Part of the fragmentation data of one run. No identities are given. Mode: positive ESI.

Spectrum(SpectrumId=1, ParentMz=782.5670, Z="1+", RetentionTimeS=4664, mass=[723.680, 599.668, 184.048, 724.664, 722.800, 641.725], y=[100, 26, 20, 11, 8, 6])

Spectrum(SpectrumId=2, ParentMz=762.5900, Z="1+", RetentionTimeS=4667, mass=[184.010, 719.614, 185.004, 744.747, 621.694, 745.679, 185.968, 704.678, 378.434], y=[100, 12, 12, 11, 8, 7, 6, 5, 5])

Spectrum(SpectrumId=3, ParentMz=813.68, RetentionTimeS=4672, mass=[183.995, 795.778, 771.623, 755.738, 673.632, 754.766, 753.876], y=[100, 26, 18, 10, 10, 9, 8])

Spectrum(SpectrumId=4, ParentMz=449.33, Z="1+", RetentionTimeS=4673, mass=[431.427, 290.210, 291.302, 142.103, 141.140, 432.464, 391.379, 309.387, 289.350, 389.393, 99.137, 85.116, 179.094, 393.351, 428.417, 308.372, 417.659, 288.733, 319.345, 440.414, 364.245, 307.372], y=[100, 76, 53, 52, 47, 41, 37, 35, 29, 28, 27, 22, 18, 18, 18, 16, 15, 13, 12, 11, 10, 10])

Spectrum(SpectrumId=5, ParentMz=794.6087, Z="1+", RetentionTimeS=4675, mass=[653.695, 184.004, 735.609, 523.595], y=[100, 34, 31, 5])

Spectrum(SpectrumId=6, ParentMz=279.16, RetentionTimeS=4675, mass=[149.023, 261.057, 95.085, 236.730, 142.106, 155.874, 219.866, 169.026, 99.013, 133.040], y=[100, 60, 48, 35, 31, 29, 29, 27, 27, 26])

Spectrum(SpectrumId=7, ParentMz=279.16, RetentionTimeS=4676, mass=[261.187, 205.107, 149.001, 167.027, 221.172, 234.238, 233.086, 219.227, 243.057, 262.099, 199.187, 237.276, 194.176, 209.181, 181.166, 151.145], y=[100, 88, 35, 28, 20, 11, 10, 9, 8, 8, 7, 7, 6, 6, 6, 5])

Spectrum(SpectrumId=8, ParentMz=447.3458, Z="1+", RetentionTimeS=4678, mass=[289.121, 141.095, 307.256, 99.079, 148.986], y=[100, 79, 32, 19, 7])

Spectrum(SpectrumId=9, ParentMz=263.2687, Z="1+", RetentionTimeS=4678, mass=[132.138, 222.976, 205.006, 220.975], y=[100, 24, 8, 6])

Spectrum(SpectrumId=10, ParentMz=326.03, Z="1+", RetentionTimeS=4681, mass=[266.148, 308.367, 267.034, 268.182, 269.310, 200.234, 291.172, 250.197, 271.240, 295.780, 222.173, 169.189, 202.204, 238.251, 109.009, 152.152, 251.070, 143.124], y=[100, 74, 46, 16, 15, 13, 13, 11, 9, 8, 8, 7, 7, 5, 5, 5, 5, 5])

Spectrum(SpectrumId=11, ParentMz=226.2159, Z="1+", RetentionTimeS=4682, mass=[208.217, 166.145, 209.189, 86.111, 100.135, 94.126, 180.132, 198.116, 149.144, 72.065, 193.244, 181.181, 184.189, 153.101, 182.182, 165.009, 162.177, 183.128, 164.161, 170.087, 151.182], y=[100, 80, 76, 36, 31, 30, 25, 21, 13, 12, 10, 9, 7, 7, 6, 6, 6, 6, 5, 5, 4])

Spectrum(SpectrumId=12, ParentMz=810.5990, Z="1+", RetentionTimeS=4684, mass=[184.073, 146.982, 626.584, 627.594, 627.527], y=[100, 12, 11, 6, 5])

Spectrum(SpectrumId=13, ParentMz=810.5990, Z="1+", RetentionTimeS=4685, mass=[751.722, 750.700, 184.048, 752.808, 627.704, 537.609, 551.666], y=[100, 35, 27, 25, 15, 7, 6])

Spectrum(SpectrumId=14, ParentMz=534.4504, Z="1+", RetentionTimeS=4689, mass=[517.363, 516.390, 476.385, 474.426, 475.417, 477.485, 498.599, 518.442, 505.174, 235.176, 491.484, 526.045, 473.315, 294.352, 452.449, 325.262, 487.423, 470.741, 222.174, 350.409, 493.292, 425.498], y=[100, 83, 65, 63, 37, 36, 27, 26, 23, 22, 18, 18, 17, 17, 15, 14, 14, 14, 13, 13, 13, 12])

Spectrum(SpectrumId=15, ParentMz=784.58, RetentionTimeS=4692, mass=[184.049, 725.659, 724.600, 601.698, 726.786, 741.598, 766.751], y=[100, 59, 15, 8, 6, 5, 5])

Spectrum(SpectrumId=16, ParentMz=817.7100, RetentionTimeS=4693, mass=[184.015, 758.733, 799.836, 185.011, 676.679, 757.723, 774.737, 186.044, 775.778, 800.815], y=[100, 60, 33, 21, 17, 11, 8, 8, 5, 5])

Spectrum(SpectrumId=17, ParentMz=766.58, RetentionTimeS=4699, mass=[625.655, 707.645, 184.045, 723.703, 526.474, 748.924, 749.771, 495.594, 625.038, 708.689], y=[100, 94, 68, 13, 9, 8, 6, 6, 5, 4])

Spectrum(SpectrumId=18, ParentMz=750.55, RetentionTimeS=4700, mass=[390.351, 361.405, 364.338, 626.709, 732.763, 387.318, 609.671, 707.707, 392.325], y=[100, 22, 21, 18, 17, 11, 9, 8, 5])

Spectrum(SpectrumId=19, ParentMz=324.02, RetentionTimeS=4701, mass=[264.987, 264.003, 222.976], y=[100, 40, 31])

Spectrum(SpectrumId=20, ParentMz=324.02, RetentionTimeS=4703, mass=[306.328, 307.325, 264.060, 265.048, 278.336, 282.282, 180.113, 266.199, 179.055, 262.224, 249.174, 222.078, 289.341, 218.250, 196.247, 167.133, 197.105, 193.179, 239.213, 261.105, 202.914, 268.216], y=[100, 84, 77, 60, 45, 44, 22, 22, 21, 20, 18, 18, 16, 16, 15, 14, 12, 11, 11, 10, 10, 10])

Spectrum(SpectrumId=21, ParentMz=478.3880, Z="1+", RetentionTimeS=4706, mass=[460.537, 461.492, 421.379, 418.088, 420.305, 419.312, 337.312, 469.993, 463.146, 437.392, 436.481, 384.884, 297.283, 349.303, 466.201, 434.752, 458.164, 320.125, 215.100, 435.703, 391.778, 327.399], y=[100, 97, 55, 55, 54, 46, 33, 28, 17, 15, 15, 14, 11, 10, 10, 10, 10, 9, 9, 9, 9, 8])

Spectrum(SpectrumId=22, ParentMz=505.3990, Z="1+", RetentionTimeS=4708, mass=[445.437, 488.453, 497.222, 447.328, 463.377, 446.441, 469.539, 461.565, 379.422, 365.380, 377.339, 393.399, 420.942, 452.695, 489.656, 429.470, 502.490, 470.433, 283.210, 419.370, 496.141, 291.290], y=[100, 82, 69, 67, 50, 45, 28, 27, 27, 26, 24, 23, 22, 19, 17, 17, 17, 16, 16, 16, 15, 15])

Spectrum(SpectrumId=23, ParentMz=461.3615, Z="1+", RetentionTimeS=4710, mass=[289.096, 303.175, 141.045, 443.395, 155.123, 307.184, 99.129, 403.317, 401.261, 321.268, 444.383, 149.009, 402.684, 419.291, 453.020, 405.264, 425.410, 344.150, 113.070, 417.806, 389.461, 400.295], y=[100, 72, 71, 69, 69, 46, 45, 36, 25, 22, 20, 15, 11, 8, 8, 7, 7, 7, 7, 6, 6, 4])

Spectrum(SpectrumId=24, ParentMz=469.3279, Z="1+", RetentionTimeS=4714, mass=[452.457, 451.452, 329.264, 409.325, 460.315, 460.975, 410.453, 411.384, 330.270, 367.259, 427.439, 385.274, 170.997, 371.396, 425.473, 325.312, 177.009, 381.354, 383.905, 433.375, 287.737, 387.224], y=[100, 95, 95, 61, 42, 31, 28, 24, 23, 15, 14, 14, 10, 10, 9, 8, 8, 7, 7, 7, 6, 6])

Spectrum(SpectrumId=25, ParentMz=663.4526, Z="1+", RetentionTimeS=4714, mass=[495.265, 551.328, 607.390, 439.203], y=[100, 74, 20, 13])

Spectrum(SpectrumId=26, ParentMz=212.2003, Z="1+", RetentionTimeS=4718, mass=[194.175, 170.167, 179.221, 169.216, 195.192, 136.110, 178.065, 196.004, 159.082, 102.038, 166.214, 123.126, 96.002, 128.081, 155.075], y=[100, 54, 49, 38, 33, 25, 18, 18, 13, 12, 11, 11, 10, 9, 5])

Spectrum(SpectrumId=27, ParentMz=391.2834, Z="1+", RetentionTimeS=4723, mass=[148.974, 279.162, 113.100, 167.040, 261.045, 71.041], y=[100, 93, 31, 21, 14, 11])

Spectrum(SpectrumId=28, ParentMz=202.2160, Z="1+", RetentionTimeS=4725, mass=[142.098, 184.195, 185.207, 114.131, 115.143, 161.843], y=[100, 37, 24, 8, 7, 5])

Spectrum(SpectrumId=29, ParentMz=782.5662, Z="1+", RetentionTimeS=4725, mass=[184.073, 146.982, 599.500, 577.518, 723.490], y=[100, 24, 19, 11, 6])

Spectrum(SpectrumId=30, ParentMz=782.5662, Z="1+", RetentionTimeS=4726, mass=[723.607, 599.621, 184.000, 724.650, 722.771], y=[100, 23, 18, 11, 7])

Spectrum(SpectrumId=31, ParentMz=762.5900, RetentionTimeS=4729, mass=[184.013, 184.988, 719.736, 744.732, 621.659, 378.371, 186.132, 745.647], y=[100, 17, 12, 12, 10, 7, 7, 4])

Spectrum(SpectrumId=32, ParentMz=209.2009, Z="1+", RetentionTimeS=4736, mass=[209.201, 100.112, 182.190, 139.123, 153.139, 166.159, 152.143], y=[100, 16, 8, 4, 2, 1, 1])

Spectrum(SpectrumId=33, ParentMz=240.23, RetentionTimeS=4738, mass=[181.939, 181.128, 222.237, 180.082, 223.138, 194.161, 198.105, 134.111, 152.022, 179.124, 197.170, 109.076, 196.188, 72.060, 195.192, 224.044, 114.003, 168.217, 211.032, 204.189, 156.977], y=[100, 60, 31, 26, 21, 16, 12, 9, 9, 8, 8, 7, 7, 6, 6, 6, 5, 5, 5, 5, 4])

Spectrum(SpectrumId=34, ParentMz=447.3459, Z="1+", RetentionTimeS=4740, mass=[289.121, 141.050, 307.171, 85.042, 99.032, 148.964], y=[100, 79, 34, 24, 17, 9])

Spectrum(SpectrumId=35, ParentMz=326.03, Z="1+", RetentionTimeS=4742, mass=[266.017, 307.255, 308.235, 309.174, 266.996, 225.037, 284.173, 265.119, 283.235, 280.100, 194.135, 279.100, 195.183, 316.679, 180.901, 149.170, 250.917, 231.249, 239.726, 269.936, 237.101, 209.228], y=[100, 40, 34, 32, 31, 18, 17, 15, 8, 7, 6, 6, 6, 5, 5, 5, 5, 5, 5, 5, 4, 4])

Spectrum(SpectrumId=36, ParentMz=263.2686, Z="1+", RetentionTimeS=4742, mass=[132.138, 222.977, 205.006, 220.975, 179.027, 138.001], y=[100, 43, 14, 11, 7, 5])

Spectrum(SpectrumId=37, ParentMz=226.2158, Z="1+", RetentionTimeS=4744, mass=[166.023, 208.222, 209.194, 141.106, 194.073, 183.913, 185.028, 181.205, 155.156, 123.127, 180.136, 198.224, 199.095, 191.162, 186.008, 139.985, 151.143], y=[100, 81, 27, 15, 13, 12, 11, 11, 10, 9, 8, 8, 7, 6, 6, 5, 4])

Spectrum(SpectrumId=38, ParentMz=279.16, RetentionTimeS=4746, mass=[205.142, 167.098, 261.247, 149.109, 262.301, 223.219, 219.217, 233.141, 180.026], y=[100, 63, 58, 30, 11, 10, 7, 7, 5])

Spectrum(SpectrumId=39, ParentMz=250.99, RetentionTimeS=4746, mass=[250.988, 241.987, 223.977], y=[100, 89, 17])

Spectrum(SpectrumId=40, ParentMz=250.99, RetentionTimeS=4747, mass=[233.185, 215.261, 209.132, 191.142, 135.106, 175.187, 193.083, 123.144, 195.133, 132.118, 207.222, 137.041, 134.135, 223.032, 177.165, 79.051, 99.086, 133.068, 189.178, 109.108, 178.180], y=[100, 32, 20, 18, 17, 16, 16, 14, 13, 10, 9, 9, 8, 7, 7, 7, 6, 6, 6, 5, 5])

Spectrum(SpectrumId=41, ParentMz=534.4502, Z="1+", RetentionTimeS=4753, mass=[516.492, 517.431, 474.323, 475.821, 526.166, 447.509, 492.476, 499.508, 476.471, 429.200, 488.518, 422.432, 472.919, 498.406, 490.364, 449.405, 479.368, 471.178, 491.419, 283.277, 403.470, 253.233], y=[100, 56, 50, 28, 23, 22, 20, 17, 17, 17, 16, 15, 14, 14, 14, 13, 11, 11, 10, 10, 9, 9])

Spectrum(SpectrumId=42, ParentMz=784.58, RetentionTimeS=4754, mass=[183.987, 725.596, 601.679, 724.725, 726.631, 766.896, 741.657], y=[100, 69, 16, 14, 9, 4, 4])

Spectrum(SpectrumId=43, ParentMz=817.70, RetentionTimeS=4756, mass=[183.981, 758.656, 799.760, 185.024, 676.673, 757.654, 774.716, 185.983, 800.766], y=[100, 66, 49, 21, 16, 13, 13, 5, 4])

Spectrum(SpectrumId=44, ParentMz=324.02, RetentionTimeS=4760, mass=[264.987, 264.003, 222.976], y=[100, 44, 18])

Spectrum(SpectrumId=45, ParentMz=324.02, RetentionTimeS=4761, mass=[306.323, 264.018, 264.987, 307.302, 266.026, 267.181, 164.864, 278.341, 261.132, 180.212, 186.154, 133.166, 254.175, 223.181, 199.176], y=[100, 47, 31, 18, 15, 13, 9, 9, 7, 7, 6, 6, 4, 4, 4])

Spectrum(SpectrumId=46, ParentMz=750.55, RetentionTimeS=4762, mass=[390.328, 732.774, 364.329, 361.294, 626.689, 609.759, 707.754, 387.328, 392.421, 184.113, 365.420], y=[100, 33, 29, 24, 21, 13, 11, 10, 7, 4, 4])

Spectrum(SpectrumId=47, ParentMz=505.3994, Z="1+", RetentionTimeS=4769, mass=[488.560, 445.230, 447.358, 497.259, 469.535, 459.553, 239.196, 250.175, 463.554, 382.351, 267.003, 179.093, 433.246, 366.412, 331.253, 418.913, 357.340, 461.367, 486.674, 440.360, 432.509, 464.353], y=[100, 86, 79, 58, 35, 30, 24, 23, 22, 18, 18, 17, 17, 17, 17, 17, 16, 15, 15, 15, 15, 14])

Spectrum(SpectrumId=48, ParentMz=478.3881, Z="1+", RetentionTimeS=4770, mass=[460.553, 420.373, 419.278, 337.368, 418.421, 459.929, 462.520, 421.443, 442.491, 396.237, 193.184, 443.395, 393.409, 391.401, 436.537, 344.303, 446.922, 449.174, 223.879, 295.188, 120.994, 425.697], y=[100, 46, 43, 34, 30, 29, 29, 27, 21, 17, 17, 16, 14, 13, 13, 12, 11, 11, 11, 10, 10, 10])

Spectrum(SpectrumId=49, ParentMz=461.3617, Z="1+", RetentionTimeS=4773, mass=[289.122, 141.009, 303.180, 443.364, 307.188, 155.054, 403.302, 85.089, 401.246, 99.125, 321.282, 148.994, 444.277, 405.394, 425.373, 445.161, 113.122, 429.493, 433.528, 419.714, 195.152, 287.343], y=[100, 80, 73, 62, 56, 53, 45, 44, 43, 43, 42, 16, 14, 10, 9, 7, 7, 7, 6, 6, 6, 5])

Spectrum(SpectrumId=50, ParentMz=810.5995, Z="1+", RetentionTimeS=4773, mass=[184.073, 146.982, 626.583, 627.595, 627.528, 605.548], y=[100, 16, 13, 8, 7, 5])

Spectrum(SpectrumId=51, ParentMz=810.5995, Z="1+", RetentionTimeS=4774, mass=[751.633, 750.649, 183.977, 627.627, 752.617, 537.691, 793.639], y=[100, 27, 18, 15, 13, 7, 5])

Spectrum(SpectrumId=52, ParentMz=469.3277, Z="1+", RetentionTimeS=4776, mass=[329.207, 452.489, 409.303, 451.498, 460.267, 439.387, 430.513, 410.357, 411.339, 330.249, 427.469, 423.061, 450.546, 385.298, 406.209, 440.165, 461.883, 217.190, 412.094, 135.016, 433.446, 384.180], y=[100, 69, 67, 63, 33, 30, 25, 24, 19, 15, 12, 9, 8, 8, 7, 7, 7, 6, 6, 6, 5, 5])

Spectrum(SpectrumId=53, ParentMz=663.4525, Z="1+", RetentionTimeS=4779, mass=[495.265, 551.328, 607.390, 439.203], y=[100, 69, 21, 13])

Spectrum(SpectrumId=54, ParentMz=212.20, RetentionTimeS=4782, mass=[194.107, 152.128, 195.143, 155.183, 170.065, 100.082, 156.100, 153.149, 125.088, 138.104, 73.878, 154.193, 177.222, 180.086], y=[100, 99, 82, 29, 27, 25, 24, 20, 17, 8, 8, 7, 6, 6])

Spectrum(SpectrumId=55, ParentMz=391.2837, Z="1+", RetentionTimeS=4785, mass=[148.987, 279.154, 113.109, 166.985, 261.056, 71.101, 373.308], y=[100, 96, 28, 24, 13, 12, 6])

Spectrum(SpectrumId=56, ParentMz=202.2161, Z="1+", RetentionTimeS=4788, mass=[185.192, 160.129, 142.974, 144.931, 160.955], y=[100, 39, 26, 24, 8])

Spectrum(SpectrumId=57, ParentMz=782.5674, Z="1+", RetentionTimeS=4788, mass=[184.073, 146.982, 599.499, 577.518, 723.490], y=[100, 24, 19, 13, 6])

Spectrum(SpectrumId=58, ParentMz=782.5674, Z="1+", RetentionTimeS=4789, mass=[723.608, 184.034, 599.678, 724.709], y=[100, 20, 17, 7])

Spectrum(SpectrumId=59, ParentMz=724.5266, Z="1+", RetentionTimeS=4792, mass=[364.292, 361.315, 706.802, 681.709, 600.676], y=[100, 32, 16, 7, 5])

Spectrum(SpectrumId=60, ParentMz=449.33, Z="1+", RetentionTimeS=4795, mass=[431.516, 142.126, 290.142, 291.204, 141.062, 389.276, 391.308, 289.037, 309.284, 267.185, 432.460, 413.379, 85.036, 407.166, 405.385, 440.901, 430.880, 143.173, 377.316, 99.039, 239.252, 420.202], y=[100, 42, 36, 32, 32, 24, 24, 18, 18, 15, 15, 13, 12, 12, 10, 9, 9, 7, 7, 7, 6, 6])

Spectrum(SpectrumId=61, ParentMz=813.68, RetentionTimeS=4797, mass=[184.010, 795.884, 673.689, 771.662, 754.700, 755.782, 753.633, 529.555, 770.573], y=[100, 21, 20, 16, 14, 14, 9, 4, 4])

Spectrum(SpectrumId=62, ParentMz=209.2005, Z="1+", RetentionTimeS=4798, mass=[191.134, 149.015, 167.163, 182.126, 168.088, 137.112, 121.075, 99.998, 166.161, 151.163, 133.177, 97.093, 173.174], y=[100, 49, 25, 15, 14, 8, 6, 6, 5, 5, 5, 4, 4])

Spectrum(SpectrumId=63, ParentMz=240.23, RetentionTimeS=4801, mass=[181.113, 181.993, 180.123, 198.142, 86.086, 223.221, 100.077, 125.057, 155.187, 194.200, 178.197, 198.913, 212.167, 173.197, 183.067, 184.099, 204.262, 211.145, 156.006], y=[100, 87, 48, 24, 24, 19, 19, 15, 14, 13, 11, 9, 9, 9, 8, 7, 7, 5, 5])

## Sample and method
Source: Papio anubis
Mass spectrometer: LTQ Orbitrap Velos (Thermo Scientific)
Material: fetal cardiac tissue
Study: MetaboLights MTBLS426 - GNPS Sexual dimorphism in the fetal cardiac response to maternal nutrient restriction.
